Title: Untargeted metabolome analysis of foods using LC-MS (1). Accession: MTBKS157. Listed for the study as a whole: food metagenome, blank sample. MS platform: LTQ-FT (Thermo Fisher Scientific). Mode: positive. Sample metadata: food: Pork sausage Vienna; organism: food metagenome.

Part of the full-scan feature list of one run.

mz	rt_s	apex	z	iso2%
643.588	6285	7.1e4	1	7
653.572	6285	7.0e4	1	11
568.549	6285	4.5e4	1	-
510.437	6287	2.1e4	1	-
1253.154	6287	1.5e4	1	-
1250.149	6291	5.4e4	1	-
466.410	6294	2.3e4	1	-
1252.154	6295	3.0e4	-	-
422.384	6295	2.5e4	-	-
906.850	6298	2.2e4	1	-
325.937	6305	6.7e4	-	-
476.046	6305	3.4e4	-	-
227.982	6307	5.7e4	-	-
633.441	6307	2.7e4	-	-
613.818	6307	2.3e4	-	-
648.453	6307	1.5e4	-	-
612.644	6309	9.2e4	-	-
967.415	6309	9.1e4	-	-
675.747	6309	8.9e4	-	-
677.019	6309	8.7e4	-	-
747.085	6309	8.6e4	-	-
562.070	6309	8.2e4	-	-
748.640	6309	8.1e4	-	-
561.193	6309	7.7e4	-	-
959.673	6309	7.6e4	-	-
1120.606	6309	7.3e4	-	-
560.319	6309	7.2e4	-	-
1124.107	6309	7.2e4	-	-
516.971	6309	6.9e4	-	-
673.218	6309	6.8e4	-	-
481.132	6309	6.5e4	-	-
847.063	6309	5.9e4	-	-
846.067	6309	5.9e4	-	-
1127.630	6309	5.8e4	-	-
563.832	6309	5.5e4	-	-
1122.354	6309	5.4e4	-	-
610.564	6309	5.4e4	-	-
839.160	6309	5.3e4	-	-
518.461	6309	5.2e4	-	-
518.835	6309	5.1e4	-	-
560.756	6309	4.6e4	-	-
1125.866	6309	4.6e4	-	-
1353.989	6309	4.6e4	-	-
576.098	6309	4.5e4	-	-
613.689	6309	4.5e4	-	-
613.834	6309	4.4e4	-	-
559.448	6309	4.1e4	-	-
671.960	6309	4.0e4	-	-
1348.912	6309	3.9e4	-	-
479.849	6309	3.9e4	-	-
483.070	6309	3.9e4	-	-
483.720	6309	3.7e4	-	-
520.713	6309	3.7e4	-	-
450.503	6309	3.7e4	-	-
841.121	6309	3.7e4	-	-
615.789	6309	3.7e4	-	-
966.116	6309	3.6e4	-	-
518.088	6309	3.6e4	-	-
674.480	6309	3.6e4	-	-
1343.873	6309	3.5e4	-	-
845.073	6309	3.4e4	-	-
840.139	6309	3.4e4	-	-
751.769	6309	3.4e4	-	-
519.585	6309	3.3e4	2	-
960.954	6309	3.3e4	-	-
481.776	6309	3.3e4	-	-
482.099	6309	3.2e4	-	-
480.489	6309	3.2e4	-	-
562.509	6309	3.1e4	-	-
564.717	6309	3.1e4	-	-
394.612	6309	3.0e4	-	-
561.631	6309	2.9e4	-	-
1129.401	6309	2.8e4	-	-
745.537	6309	2.7e4	-	-
789.205	6309	2.7e4	-	-
424.965	6309	2.7e4	-	-
480.169	6309	2.5e4	-	-
517.343	6309	2.5e4	-	-
1381.064	6309	2.5e4	-	-
611.602	6309	2.3e4	-	-
448.258	6309	2.3e4	-	-
520.336	6309	2.2e4	-	-
370.835	6309	2.2e4	-	-
519.960	6309	2.1e4	-	-
1118.864	6309	2.1e4	-	-
609.530	6309	2.1e4	-	-
516.229	6309	2.1e4	-	-
963.528	6309	2.1e4	-	-
448.537	6309	2.1e4	-	-
750.984	6309	2.0e4	-	-
564.274	6309	2.0e4	-	-
450.786	6309	1.9e4	-	-
749.420	6309	1.9e4	-	-
451.068	6309	1.9e4	-	-
957.119	6309	1.8e4	-	-
460.371	6309	1.7e4	-	-
842.105	6309	1.7e4	-	-
844.082	6309	1.7e4	-	-
516.724	6309	1.5e4	-	-
558.087	6310	8.0e4	1	-
738.151	6310	4.2e4	-	-
613.828	6310	3.1e4	-	-
396.034	6310	2.5e4	-	-
437.061	6310	2.5e4	-	-
747.862	6310	2.1e4	-	-
559.883	6310	1.9e4	-	-
517.591	6310	1.9e4	-	-
449.940	6310	1.7e4	-	-
224.011	6310	1.7e4	-	-
394.607	6310	1.6e4	-	-
480.811	6310	1.6e4	-	-
449.378	6310	1.6e4	-	-
182.984	6310	1.5e4	-	-
520.736	6312	2.2e4	-	-
659.457	6314	2.5e4	-	-
613.845	6314	2.0e4	-	-
501.012	6314	1.5e4	-	-
1110.245	6315	1.7e4	-	-
453.785	6330	1.7e4	-	-
